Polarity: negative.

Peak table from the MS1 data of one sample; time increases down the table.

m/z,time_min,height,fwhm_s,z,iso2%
157.864,9.21,5.1e0,8,-,-
114.938,9.22,2.1e1,5,-,-
170.830,9.22,1.2e1,5,-,-
218.873,9.22,8.3e0,5,-,-
112.989,9.23,9.1e0,4,-,-
178.872,9.23,6.9e0,8,-,-
127.942,9.23,5.1e0,4,-,-
532.097,9.23,5.1e0,7,-,-
221.163,9.24,1.1e1,4,-,-
368.981,9.24,9.7e0,4,-,-
102.950,9.25,2.3e1,5,-,-
134.898,9.25,1.7e1,5,-,-
101.940,9.25,9.1e0,6,-,-
159.876,9.26,1.7e1,9,-,-
174.833,9.27,6.1e0,5,-,-
161.875,9.28,1.1e1,3,-,-
144.923,9.28,1.2e1,3,-,-
168.850,9.28,6.1e0,6,-,-
125.876,9.29,3.4e1,23,-,-
162.985,9.29,1.1e1,12,-,-
134.988,9.30,1.5e1,6,-,-
145.932,9.30,1.3e1,5,-,-
172.832,9.30,1.2e1,4,-,-
528.105,9.30,8.7e0,6,-,-
170.840,9.31,1.3e1,8,-,-
207.843,9.31,8.1e0,5,-,-
162.848,9.32,1.3e1,4,-,-
163.861,9.32,8.1e0,3,-,-
190.882,9.32,4.1e0,4,-,-
195.807,9.33,8.1e0,5,-,-
647.034,9.33,7.1e0,3,-,-
197.813,9.34,1.4e1,4,-,-
171.894,9.34,3.4e0,3,-,-
150.910,9.34,6.1e0,4,-,-
162.841,9.36,1.6e1,5,-,-
146.938,9.36,1.4e1,8,-,-
216.868,9.37,1.0e1,6,-,-
272.802,9.37,7.1e0,5,-,-
127.869,9.38,1.6e1,4,-,-
174.874,9.38,1.0e1,5,-,-
179.843,9.38,6.1e0,4,-,-
118.929,9.39,8.1e0,7,-,-
218.872,9.39,1.2e1,5,-,-
215.877,9.39,8.1e0,5,-,-
195.820,9.40,1.1e1,5,-,-
272.785,9.40,6.1e0,4,-,-
123.909,9.40,3.0e0,5,-,-
502.115,9.40,3.0e0,5,-,-
125.877,9.41,3.8e1,15,-,-
155.866,9.41,7.1e0,3,-,-
221.158,9.42,1.1e1,8,-,-
236.109,9.43,1.7e1,8,-,-
103.922,9.43,1.5e1,5,-,-
183.018,9.43,1.3e1,4,-,-
112.988,9.43,5.1e0,4,-,-
125.935,9.44,1.7e1,3,-,-
170.837,9.44,1.2e1,11,-,-
153.868,9.44,5.1e0,3,-,-
368.982,9.45,3.4e1,11,-,-
145.932,9.45,1.1e1,4,-,-
157.862,9.45,7.1e0,10,-,-
113.941,9.45,4.1e0,5,-,-
114.938,9.45,1.8e1,8,-,-
293.183,9.45,1.2e1,3,-,-
101.937,9.45,9.1e0,6,-,-
180.862,9.45,6.4e0,4,-,-
227.795,9.45,3.0e0,5,-,-
100.934,9.46,2.6e1,9,-,-
134.990,9.46,1.0e1,4,-,-
101.937,9.47,9.1e0,6,-,-
176.839,9.47,5.1e0,4,-,-
181.839,9.47,3.0e0,4,-,-
134.896,9.48,2.0e1,11,-,-
1769.110,9.48,3.0e0,5,-,-
160.842,9.49,1.6e1,4,-,-
179.847,9.49,9.1e0,4,-,-
272.802,9.49,6.1e0,4,-,-
113.932,9.49,3.0e0,3,-,-
125.930,9.50,1.6e1,9,-,-
848.580,9.50,2.0e0,5,-,-
195.812,9.50,1.2e1,5,-,-
151.874,9.50,6.1e0,5,-,-
147.897,9.50,6.1e0,3,-,-
155.872,9.51,6.8e0,5,-,-
137.013,9.52,3.2e1,6,-,-
197.808,9.52,1.8e1,11,-,-
161.855,9.52,9.8e0,5,-,-
136.892,9.52,8.1e0,4,-,-
122.894,9.52,7.1e0,3,-,-
334.780,9.52,2.0e0,5,-,-
378.767,9.53,3.0e0,5,-,-
172.868,9.54,1.0e1,3,-,-
153.875,9.54,9.1e0,5,-,-
117.929,9.56,2.7e1,10,-,-
103.923,9.56,1.3e1,11,-,-
162.982,9.56,1.1e1,5,-,-
171.931,9.56,6.1e0,3,-,-
178.981,9.56,1.3e1,8,-,-
104.930,9.56,3.0e0,3,-,-
146.935,9.57,9.8e0,7,-,-
368.979,9.58,2.0e1,7,-,-
136.896,9.58,1.5e1,4,-,-
243.796,9.58,3.0e0,4,-,-
137.011,9.59,3.4e1,33,-,-
368.984,9.59,2.5e1,5,-,-
187.854,9.59,8.6e0,5,-,-
129.878,9.59,6.1e0,4,-,-
154.944,9.59,3.0e0,4,-,-
118.996,9.60,5.2e0,6,-,-
126.930,9.60,4.1e0,5,-,-
696.599,9.60,2.0e0,5,-,-
160.851,9.61,1.6e1,6,-,-
122.891,9.61,5.1e0,6,-,-
200.859,9.61,4.1e0,4,-,-
132.910,9.61,2.0e0,3,-,-
125.875,9.62,3.0e1,3,-,-
183.021,9.62,7.7e0,4,-,-
118.903,9.62,6.1e0,5,-,-
171.850,9.62,4.1e0,5,-,-
660.654,9.62,3.0e0,7,-,-
1651.974,9.62,2.0e0,3,-,-
114.939,9.63,1.4e1,5,-,-
162.988,9.63,1.3e1,3,-,-
159.986,9.63,4.1e0,7,-,-
113.932,9.63,4.1e0,4,-,-
107.910,9.63,3.0e0,6,-,-
405.269,9.64,1.3e1,5,-,-
190.837,9.64,4.0e0,3,-,-
126.884,9.64,3.0e0,4,-,-
101.941,9.65,8.1e0,4,-,-
309.181,9.65,3.0e0,5,-,-
205.926,9.65,2.0e0,3,-,-
170.839,9.66,1.2e1,5,-,-
178.978,9.66,9.4e0,4,-,-
157.869,9.66,8.7e0,3,-,-
272.798,9.66,4.8e0,3,-,-
185.892,9.66,3.0e0,4,-,-
1758.908,9.66,2.0e0,4,-,-
174.838,9.67,4.7e0,4,-,-
207.837,9.68,1.1e1,5,-,-
160.844,9.69,1.6e1,5,-,-
162.986,9.69,1.4e1,9,-,-
188.845,9.69,5.1e0,6,-,-
418.719,9.69,2.0e0,4,-,-
160.849,9.70,1.7e1,5,-,-
339.203,9.70,1.4e1,5,-,-
107.908,9.70,3.0e0,6,-,-
125.878,9.71,3.5e1,6,-,-
368.987,9.71,1.8e1,3,-,-
189.873,9.71,5.1e0,7,-,-
142.941,9.71,4.1e0,3,-,-
208.850,9.71,3.0e0,4,-,-
436.765,9.71,2.0e0,4,-,-
100.935,9.72,2.5e1,9,-,-
112.985,9.72,8.1e0,9,-,-
216.859,9.72,3.7e0,3,-,-
178.981,9.72,7.7e0,6,-,-
128.889,9.72,5.1e0,5,-,-
170.831,9.74,2.0e1,5,-,-
173.871,9.74,1.6e1,2,-,-
187.856,9.74,9.1e0,4,-,-
1965.358,9.74,2.0e0,3,-,-
143.871,9.75,7.1e0,5,-,-
125.932,9.76,2.2e1,17,-,-
145.925,9.76,1.5e1,5,-,-
123.906,9.76,1.0e1,5,-,-
146.939,9.77,1.3e1,4,-,-
161.858,9.77,1.3e1,9,-,-
385.829,9.77,2.0e0,5,-,-
125.875,9.78,3.9e1,7,1,59
172.833,9.78,1.1e1,6,-,-
556.736,9.78,3.0e0,5,-,-
775.562,9.78,2.0e0,5,-,-
169.893,9.78,5.8e0,4,-,-
530.093,9.78,3.0e0,4,-,-
151.926,9.79,3.0e0,3,-,-
197.813,9.80,1.8e1,11,-,-
517.136,9.80,5.1e0,3,-,-
340.189,9.80,2.0e0,6,-,-
429.813,9.82,4.1e0,5,-,-
1160.215,9.82,3.0e0,4,-,-
102.920,9.82,3.0e0,4,-,-
162.844,9.83,1.7e1,4,-,-
134.989,9.83,1.1e1,4,-,-
159.874,9.83,9.4e0,8,-,-
167.875,9.83,5.1e0,3,-,-
114.933,9.83,1.8e1,5,-,-
195.815,9.83,1.7e1,9,-,-
157.872,9.83,9.1e0,4,-,-
101.925,9.83,7.1e0,5,-,-
141.870,9.84,1.5e1,5,-,-
101.938,9.84,1.2e1,4,-,-
199.798,9.84,1.0e1,4,-,-
227.799,9.84,3.0e0,3,-,-
165.921,9.85,4.1e0,5,-,-
297.789,9.85,3.0e0,4,-,-
141.930,9.85,3.0e0,4,-,-
160.846,9.86,2.2e1,6,-,-
122.898,9.86,8.1e0,6,-,-
168.984,9.86,7.5e0,6,-,-
